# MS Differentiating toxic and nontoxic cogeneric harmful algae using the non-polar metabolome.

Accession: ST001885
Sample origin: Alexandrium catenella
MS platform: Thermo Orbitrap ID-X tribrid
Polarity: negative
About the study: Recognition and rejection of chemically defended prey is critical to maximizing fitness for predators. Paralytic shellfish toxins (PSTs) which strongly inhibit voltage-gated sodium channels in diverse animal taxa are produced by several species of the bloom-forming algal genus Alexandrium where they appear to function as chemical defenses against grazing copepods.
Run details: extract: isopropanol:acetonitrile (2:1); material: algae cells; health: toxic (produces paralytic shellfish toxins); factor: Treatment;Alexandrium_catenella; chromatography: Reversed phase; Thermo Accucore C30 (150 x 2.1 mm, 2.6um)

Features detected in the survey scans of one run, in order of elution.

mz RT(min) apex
1702.986 3.00 1.1e5
301.217 3.00 9.6e4
644.474 3.00 9.0e4
879.493 3.00 9.0e4
1587.987 3.00 7.7e4
170.833 3.01 2.4e5
1018.640 3.01 1.6e5
1052.536 3.01 1.5e5
172.830 3.01 1.4e5
168.836 3.01 1.4e5
1068.531 3.01 1.2e5
881.509 3.01 1.2e5
1666.962 3.01 8.8e4
846.461 3.01 8.8e4
832.615 3.01 8.5e4
940.514 3.02 3.3e5
346.177 3.02 2.0e5
828.518 3.02 1.4e5
1631.981 3.02 1.2e5
555.474 3.02 1.1e5
866.495 3.02 8.0e4
1398.960 3.03 2.3e5
1005.502 3.03 1.7e5
619.462 3.03 9.1e4
469.030 3.03 8.4e4
199.805 3.04 4.5e5
1771.115 3.04 2.1e5
1675.975 3.04 1.9e5
851.495 3.04 1.1e5
517.267 3.04 1.0e5
1062.926 3.04 9.8e4
941.516 3.04 8.5e4
1475.912 3.05 2.5e5
1051.255 3.05 2.4e5
1669.071 3.05 2.4e5
1671.077 3.05 1.6e5
201.802 3.05 1.6e5
160.842 3.05 8.4e4
805.439 3.06 2.6e5
1343.925 3.06 1.4e5
1044.604 3.06 1.1e5
1005.580 3.07 3.9e5
672.449 3.07 9.2e4
837.585 3.07 9.1e4
1362.907 3.07 9.1e4
250.995 3.07 7.6e4
842.564 3.07 3.2e5
802.548 3.07 1.7e5
764.436 3.07 1.1e5
796.559 3.07 9.3e4
792.473 3.08 3.9e5
668.466 3.08 3.0e5
704.495 3.08 1.7e5
926.658 3.08 1.5e5
341.004 3.08 1.5e5
695.428 3.08 1.4e5
771.444 3.08 1.2e5
391.001 3.08 1.1e5
982.663 3.08 1.1e5
698.521 3.08 1.1e5
579.027 3.08 9.9e4
358.994 3.08 9.8e4
1569.040 3.08 8.8e4
268.986 3.08 8.7e4
209.004 3.08 8.5e4
435.007 3.08 7.7e4
648.484 3.09 4.2e5
700.492 3.09 2.2e5
1578.129 3.09 1.8e5
701.496 3.09 1.7e5
419.032 3.09 1.7e5
291.008 3.09 1.6e5
814.530 3.09 1.6e5
848.505 3.09 1.4e5
804.481 3.09 1.3e5
204.989 3.09 1.3e5
1436.049 3.09 1.2e5
663.401 3.09 1.2e5
323.013 3.09 1.2e5
832.513 3.09 1.1e5
681.412 3.09 1.0e5
367.241 3.09 9.6e4
519.027 3.09 9.4e4
351.008 3.09 9.3e4
218.989 3.09 8.1e4
587.013 3.09 8.0e4
515.016 3.09 7.8e4
632.489 3.10 3.0e5
283.265 3.10 2.4e5
708.542 3.10 1.7e5
502.355 3.10 1.5e5
1212.916 3.10 1.2e5
703.455 3.10 1.2e5
729.516 3.10 1.1e5
473.005 3.10 1.0e5
674.429 3.10 1.0e5
397.010 3.10 9.5e4
702.490 3.10 9.3e4
213.015 3.10 8.5e4
461.307 3.10 8.1e4
1543.056 3.11 3.9e5
956.491 3.11 2.5e5
760.454 3.11 2.2e5
1708.173 3.11 2.1e5
1400.974 3.11 1.4e5
795.506 3.11 1.4e5
283.001 3.11 1.2e5
858.501 3.11 1.0e5
487.020 3.11 9.5e4
523.002 3.11 9.1e4
941.505 3.11 9.0e4
846.504 3.11 7.8e4
1253.773 3.12 3.4e5
866.556 3.12 2.0e5
644.474 3.12 1.5e5
669.404 3.13 3.6e5
788.486 3.13 2.8e5
685.443 3.13 1.5e5
987.534 3.13 1.0e5
867.511 3.13 9.5e4
850.568 3.13 7.9e4
583.038 3.13 7.6e4
944.572 3.14 2.4e5
750.514 3.14 1.5e5
776.485 3.14 1.5e5
655.421 3.14 1.4e5
173.436 3.14 1.2e5
664.516 3.14 9.9e4
598.432 3.14 9.5e4
896.517 3.14 9.2e4
1003.529 3.14 9.1e4
830.497 3.14 8.8e4
991.502 3.14 8.2e4
538.376 3.14 8.0e4
973.512 3.14 7.7e4
593.406 3.15 3.9e5
955.489 3.15 3.5e5
853.511 3.15 1.7e5
1609.996 3.15 1.2e5
455.353 3.15 1.1e5
933.499 3.15 7.7e4
763.388 3.16 2.4e5
776.553 3.16 1.8e5
861.548 3.16 1.0e5
1055.595 3.17 2.7e5
1559.980 3.17 2.7e5
680.511 3.17 2.6e5
939.530 3.17 2.5e5
1595.054 3.17 1.3e5
1577.959 3.17 1.2e5
741.471 3.17 1.1e5
789.494 3.17 1.1e5
159.975 3.17 8.1e4
341.145 3.17 7.8e4
501.036 3.17 7.6e4
955.564 3.18 2.8e5
879.503 3.18 2.7e5
409.311 3.18 1.9e5
692.421 3.18 1.9e5
1413.694 3.18 1.6e5
673.468 3.18 1.5e5
881.470 3.18 1.4e5
769.464 3.18 1.2e5
1117.617 3.18 1.0e5
650.500 3.18 8.9e4
326.988 3.18 8.5e4
665.463 3.18 8.5e4
1466.973 3.18 8.2e4
662.500 3.18 7.9e4
635.464 3.18 2.4e5
863.499 3.18 2.1e5
595.411 3.18 1.8e5
1527.943 3.18 1.4e5
231.932 3.18 1.0e5
451.039 3.18 9.8e4
859.569 3.18 9.6e4
899.443 3.18 9.3e4
1082.547 3.18 9.1e4
1009.589 3.18 8.7e4
449.007 3.18 8.0e4
985.519 3.18 7.9e4
1143.633 3.19 4.6e5
666.495 3.19 4.1e5
485.433 3.19 1.4e5
807.482 3.19 1.3e5
711.505 3.19 1.3e5
885.499 3.20 2.5e5
858.574 3.20 1.9e5
574.451 3.20 1.8e5
1635.064 3.21 2.1e5
239.060 3.21 1.1e5
874.606 3.21 7.6e4
1689.110 3.22 1.4e5
832.512 3.22 8.5e4
906.567 3.23 3.5e5
1065.271 3.23 1.9e5
459.327 3.24 3.2e5
788.486 3.24 2.6e5
772.558 3.24 1.7e5
1490.075 3.24 1.6e5
505.333 3.24 1.4e5
837.516 3.24 1.3e5
856.562 3.24 8.3e4
1803.164 3.24 8.2e4
819.538 3.25 7.6e4
818.496 3.26 2.7e5
833.553 3.26 1.5e5
1390.043 3.27 2.5e5
756.526 3.27 1.5e5
756.534 3.28 2.0e5
1034.526 3.28 7.6e4
772.491 3.29 1.2e5
743.511 3.29 1.1e5
625.516 3.29 9.8e4
756.542 3.30 2.2e5
809.536 3.30 9.4e4
718.511 3.31 4.7e5
790.548 3.31 3.7e5
823.245 3.31 1.1e5
809.963 3.31 1.1e5
760.558 3.31 1.1e5
1656.117 3.32 1.4e5
1561.049 3.32 1.2e5
1694.128 3.32 1.1e5
803.544 3.32 8.5e4
1453.080 3.32 7.7e4
849.548 3.33 2.2e5
549.433 3.33 1.2e5
695.433 3.33 7.8e4
934.627 3.33 7.8e4
634.505 3.34 2.5e5
860.590 3.34 1.4e5
623.464 3.34 1.2e5
1151.742 3.34 8.0e4
646.490 3.35 4.2e5
767.495 3.35 3.8e5
985.519 3.35 1.8e5
641.418 3.35 1.3e5
890.600 3.35 1.2e5
664.479 3.35 1.1e5
332.998 3.35 9.3e4
537.018 3.35 9.0e4
1307.702 3.35 7.6e4
625.422 3.36 3.4e5
843.527 3.36 3.2e5
355.019 3.36 1.5e5
308.998 3.36 1.1e5
952.539 3.36 1.1e5
337.029 3.36 8.7e4
670.482 3.37 2.8e5
794.488 3.37 1.5e5
734.498 3.37 1.3e5
405.017 3.37 1.3e5
1559.066 3.37 1.1e5
273.017 3.37 1.1e5
433.012 3.37 8.9e4
858.574 3.37 8.3e4
724.573 3.37 8.3e4
1001.514 3.38 4.7e5
1445.754 3.38 8.3e4
515.426 3.38 7.7e4
643.479 3.39 3.1e5
811.464 3.39 2.8e5
718.466 3.39 1.9e5
590.446 3.39 1.9e5
1003.564 3.39 1.2e5
822.529 3.39 1.1e5
1095.633 3.39 8.9e4
855.488 3.40 4.3e5
842.579 3.40 4.2e5
1183.909 3.40 3.0e5
847.569 3.40 1.8e5
156.981 3.40 1.5e5
790.524 3.40 1.4e5
993.664 3.40 1.3e5
568.494 3.40 1.2e5
579.416 3.40 1.1e5
1577.012 3.40 1.0e5
800.486 3.40 8.9e4
305.023 3.40 7.9e4
458.397 3.41 3.0e5
293.176 3.41 1.7e5
693.495 3.41 1.5e5
798.574 3.41 1.4e5
817.511 3.41 9.6e4
623.406 3.41 8.6e4
1624.051 3.41 7.9e4
949.535 3.42 4.4e5
651.484 3.42 4.1e5
159.975 3.42 3.3e5
687.469 3.42 2.8e5
1009.587 3.42 2.1e5
861.585 3.42 2.0e5
1006.578 3.42 1.6e5
639.438 3.42 1.1e5
690.466 3.42 1.0e5
871.519 3.42 1.0e5
437.023 3.42 9.9e4
719.470 3.42 9.5e4
551.033 3.42 8.7e4
824.590 3.42 8.4e4
176.998 3.42 8.2e4
515.016 3.42 8.2e4
209.004 3.42 7.7e4
792.563 3.43 3.2e5
878.600 3.43 2.7e5
732.503 3.43 2.3e5
373.010 3.43 1.6e5
1193.719 3.43 1.3e5
618.510 3.43 1.2e5
595.505 3.43 1.2e5
259.002 3.43 1.2e5
192.989 3.43 1.1e5
226.995 3.43 1.1e5
965.565 3.43 1.0e5
533.389 3.43 9.1e4
194.989 3.43 8.8e4
573.419 3.43 8.3e4
220.984 3.43 8.0e4
218.989 3.43 7.9e4
654.487 3.43 3.2e5
982.663 3.43 2.3e5
778.493 3.43 2.3e5
639.531 3.43 1.7e5
842.564 3.43 9.6e4
276.992 3.43 9.5e4
614.445 3.43 8.5e4
902.583 3.43 7.8e4
813.516 3.44 3.3e5
822.537 3.44 1.8e5
792.527 3.44 1.7e5
769.562 3.44 1.7e5
825.531 3.44 1.2e5
650.500 3.44 8.3e4
956.596 3.44 7.6e4
197.808 3.45 4.1e5
195.811 3.45 3.2e5
1023.621 3.45 1.2e5
835.477 3.45 9.2e4
1079.287 3.45 8.9e4
845.483 3.45 8.8e4
172.830 3.45 7.9e4
186.999 3.45 7.7e4
1161.892 3.46 2.8e5
170.833 3.46 1.6e5
1554.959 3.46 1.3e5
1386.005 3.46 1.2e5
934.506 3.46 1.1e5
760.514 3.46 1.0e5
168.836 3.46 9.9e4
1538.051 3.46 9.9e4
835.569 3.47 3.3e5
821.554 3.47 2.8e5
173.435 3.47 1.5e5
191.498 3.47 7.7e4
869.516 3.48 2.9e5
793.510 3.48 2.4e5
967.672 3.48 1.2e5
1614.027 3.48 1.2e5
590.446 3.49 2.9e5
1553.956 3.49 2.0e5
889.616 3.49 1.5e5
777.253 3.49 1.2e5
753.978 3.49 1.1e5
771.546 3.50 2.0e5
759.491 3.50 1.8e5
945.488 3.50 1.3e5
600.467 3.50 1.1e5
440.998 3.50 1.0e5
760.482 3.50 9.3e4
933.502 3.51 2.6e5
877.580 3.51 2.2e5
1732.037 3.51 2.2e5
724.574 3.51 2.1e5
1047.520 3.51 1.6e5
809.490 3.51 1.5e5
1445.060 3.51 1.3e5
1504.002 3.51 1.3e5
1145.682 3.51 1.2e5
913.513 3.51 1.1e5
737.405 3.51 1.0e5
1162.895 3.52 2.7e5
796.521 3.52 2.4e5
814.485 3.52 2.1e5
1513.995 3.52 1.8e5
1366.977 3.52 1.8e5
225.008 3.52 1.7e5
763.467 3.52 1.4e5
1191.772 3.52 1.4e5
1655.992 3.52 9.4e4
1851.123 3.52 7.7e4
173.436 3.53 2.9e5
673.456 3.53 2.6e5
1061.535 3.53 2.6e5
1064.536 3.53 2.0e5
966.668 3.53 1.7e5
231.932 3.53 1.5e5
1237.779 3.53 1.2e5
849.585 3.53 1.0e5
1406.978 3.53 1.0e5
